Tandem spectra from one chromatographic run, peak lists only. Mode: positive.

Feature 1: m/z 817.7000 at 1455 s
184.104 100
185.103 28
186.117 9
798.869 3
799.832 33

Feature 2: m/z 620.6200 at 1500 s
95.085 2
236.237 2
238.253 2
250.253 21
251.256 18
252.269 13
253.272 12
264.268 100
265.272 96
266.280 11
268.264 4
269.266 4
282.279 22
283.282 22
284.286 3
354.373 7
355.376 4
601.610 7
602.621 9

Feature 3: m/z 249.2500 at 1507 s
118.152 27
132.114 100
189.140 2
203.236 2
207.189 2
231.145 12

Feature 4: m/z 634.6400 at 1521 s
252.269 12
253.272 13
254.275 3
264.268 87
265.271 100
266.278 25
282.279 22
283.282 24
284.285 6
368.388 10
369.392 4
615.626 5
616.637 18
634.643 5

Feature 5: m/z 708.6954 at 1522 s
309.356 5
311.312 4
409.371 5
411.324 7
437.450 4
451.443 7
452.454 7
453.305 4
523.602 6
578.504 12
607.545 4
623.319 5
632.801 74
647.732 5
648.490 11
649.515 10
650.661 100
651.729 7
654.736 4
662.693 11
663.556 69
664.718 5
672.787 8
673.731 7
680.727 4
689.843 15
690.731 83
691.704 23

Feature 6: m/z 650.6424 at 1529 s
95.085 10
97.101 5
99.044 5
109.101 6
123.117 5
164.002 4
184.073 7
214.230 3
233.072 4
264.267 18
266.284 5
280.256 5
282.279 27
282.316 12
283.318 13
284.297 4
300.289 65
310.311 6
327.949 4
328.321 20
332.395 4
339.141 4
424.179 4
441.165 4
490.316 4
571.473 4
632.635 19
650.648 100

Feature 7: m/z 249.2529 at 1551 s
118.115 29
132.147 100
189.084 2
203.228 2
231.161 10

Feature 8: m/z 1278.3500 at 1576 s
281.011 40
282.155 12
299.068 14
324.984 11
326.219 6
327.061 11
341.121 28
342.027 11
343.242 9
345.057 11
355.083 100
356.136 47
357.163 38
359.094 11
416.084 6
429.071 76
430.215 45
431.209 25
503.184 41
504.182 23
505.146 24
577.242 6
1218.360 14
1221.748 6
1225.276 8
1243.204 11
1260.215 18
1261.314 39

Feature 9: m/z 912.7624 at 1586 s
599.599 4
601.568 100
603.569 10
613.528 5
615.501 3
851.799 2
877.741 10
893.923 2
895.737 78
912.757 47

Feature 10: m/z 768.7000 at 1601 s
466.460 2
467.444 20
468.462 41
469.446 32
493.500 14
494.499 43
495.489 46
496.491 15
497.494 14
509.536 2
521.510 7
522.524 22
523.520 26
524.543 7
525.511 9
549.534 5
550.601 18
551.550 23
552.725 2
577.606 4
578.569 21
579.586 31
732.924 10
749.932 4
750.822 100
751.857 18

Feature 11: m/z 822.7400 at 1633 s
521.555 32
522.561 100
523.545 88
524.537 12
525.557 9
547.585 17
548.552 57
549.565 90
550.581 77
551.559 90
575.615 8
576.617 35
577.622 50
578.606 15
579.597 18
603.591 2
604.654 12
605.660 19
805.779 56

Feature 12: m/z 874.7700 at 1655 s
261.213 2
262.225 2
313.241 2
549.676 4
550.582 8
551.538 12
552.575 7
553.558 4
573.586 5
574.561 14
575.585 24
576.599 18
577.592 38
578.609 38
579.585 35
599.590 7
600.596 21
601.572 37
602.631 6
603.589 7
604.582 4
605.669 4
838.867 3
839.911 13
856.937 14
857.860 100

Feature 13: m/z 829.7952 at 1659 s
95.085 5
109.101 4
121.101 2
123.116 4
225.221 9
254.285 3
272.295 7
299.255 4
444.060 2
523.471 36
570.546 100

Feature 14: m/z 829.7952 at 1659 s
523.675 42
524.553 16
570.759 100
571.483 41
812.883 5
813.880 3

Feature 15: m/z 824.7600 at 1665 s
522.507 3
523.520 21
524.525 59
525.527 56
549.581 24
550.529 83
551.523 100
552.569 21
553.557 23
577.510 8
578.586 36
579.578 40
807.753 20

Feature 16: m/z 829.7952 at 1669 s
95.085 7
109.101 3
123.116 3
135.116 3
225.221 11
254.285 2
272.296 7
299.257 2
523.471 46
570.546 100

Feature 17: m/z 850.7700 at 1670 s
549.537 8
550.575 21
551.589 38
552.594 65
553.576 58
575.600 26
576.609 82
577.583 100
578.587 13
579.599 19
604.594 4
605.625 5
815.905 3
833.754 16

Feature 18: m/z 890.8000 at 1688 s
575.609 14
576.611 11
577.637 10
578.652 8
579.665 7
587.678 3
588.632 8
589.623 31
590.648 73
591.623 85
592.643 72
593.653 68
601.629 21
602.630 76
603.636 77
604.661 20
605.670 22
607.689 3
615.746 6
616.670 21
617.642 28
618.635 3
619.646 3
854.975 5
855.930 14
871.989 5
873.069 29
873.961 100

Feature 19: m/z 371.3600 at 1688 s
136.126 31
147.132 39
148.149 29
149.148 34
150.156 27
161.149 33
162.162 49
163.160 24
176.177 33
190.178 39
191.184 28
204.176 48
205.242 24
216.234 45
217.227 27
220.214 24
230.226 37
234.252 46
243.247 30
244.223 100
245.290 43
258.263 63
259.287 64
260.266 57
261.323 31
274.291 38
288.294 39
289.268 29

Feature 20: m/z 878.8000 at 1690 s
577.994 72
578.699 100
579.445 47
580.428 2
603.947 36
604.762 68
605.601 23
860.990 15
861.907 11

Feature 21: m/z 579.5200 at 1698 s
121.133 2
123.154 3
124.143 1
135.142 5
136.160 2
137.173 3
149.197 3
150.175 1
151.196 3
153.169 1
163.198 2
221.273 2
239.298 18
240.293 12
247.272 7
248.274 7
265.274 30
266.294 28
267.296 4
298.299 1
313.351 5
314.332 6
321.335 4
322.325 5
323.330 1
504.565 6
522.597 1
579.516 100

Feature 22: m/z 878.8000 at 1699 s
575.585 4
576.602 13
577.678 46
578.604 98
579.563 100
580.530 15
581.581 12
603.628 19
604.635 67
605.612 71
606.700 2
860.918 5
861.869 25

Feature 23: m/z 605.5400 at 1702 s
135.124 13
137.154 7
149.160 11
151.158 6
163.185 8
165.177 7
177.200 5
246.241 4
247.274 25
248.277 15
249.299 6
263.302 11
264.316 10
265.284 100
266.270 54
267.289 25
319.314 14
320.312 19
321.279 21
322.316 13
323.305 4
339.367 19
340.331 26
341.319 19
342.327 8
530.548 20
531.544 11
548.591 7

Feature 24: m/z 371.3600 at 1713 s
135.154 30
147.182 33
148.161 25
149.157 26
161.186 39
162.172 31
175.205 27
176.188 27
189.183 25
190.220 28
203.222 27
204.224 36
215.206 32
216.204 47
220.236 26
230.228 33
233.280 23
234.246 30
243.272 49
244.227 100
248.266 25
257.278 28
258.289 66
259.284 37
260.301 69
274.274 55
288.289 51
314.333 27

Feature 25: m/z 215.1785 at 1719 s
119.154 30
131.066 16
133.161 77
145.113 44
159.119 100
169.217 3
173.131 57
187.168 71
188.087 3
197.158 3

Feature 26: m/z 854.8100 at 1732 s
95.085 5
97.101 2
109.101 5
111.116 2
123.117 3
239.237 7
240.240 6
267.268 2
268.270 2
551.503 15
552.506 52
553.509 51
579.533 23
580.537 82
581.540 100

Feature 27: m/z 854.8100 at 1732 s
551.589 16
552.592 53
553.580 52
579.616 23
580.651 88
581.626 100
608.653 2
609.741 2

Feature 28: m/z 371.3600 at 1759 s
135.158 30
136.149 23
147.189 37
149.166 30
161.187 40
162.170 32
175.214 32
176.192 28
189.220 28
190.222 29
202.256 25
203.223 34
204.207 35
215.209 33
216.227 47
220.251 28
230.218 34
234.275 36
243.281 48
244.247 100
248.291 26
257.276 33
258.287 72
259.314 34
260.292 70
274.276 57
288.295 56
314.307 26

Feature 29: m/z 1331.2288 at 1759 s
305.251 7
385.271 11
442.149 8
473.359 7
481.359 10
673.714 45
680.883 100
751.018 13
918.206 7
945.727 9
946.864 8
988.944 24
1014.927 35
1043.682 6
1140.805 6
1160.099 14
1226.995 7
1241.000 9
1244.981 13
1246.090 13
1268.061 6
1270.754 27
1273.724 12
1278.071 13
1280.545 15
1286.931 10
1293.429 14
1313.521 91

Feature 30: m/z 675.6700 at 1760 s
305.299 79
306.289 100
307.265 34
369.356 3
370.357 4
371.362 3
657.918 3

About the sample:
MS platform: LTQ Velos ETD
Run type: pooled QC
Method: LC-MS/MS lipidomics, positive mode
Title: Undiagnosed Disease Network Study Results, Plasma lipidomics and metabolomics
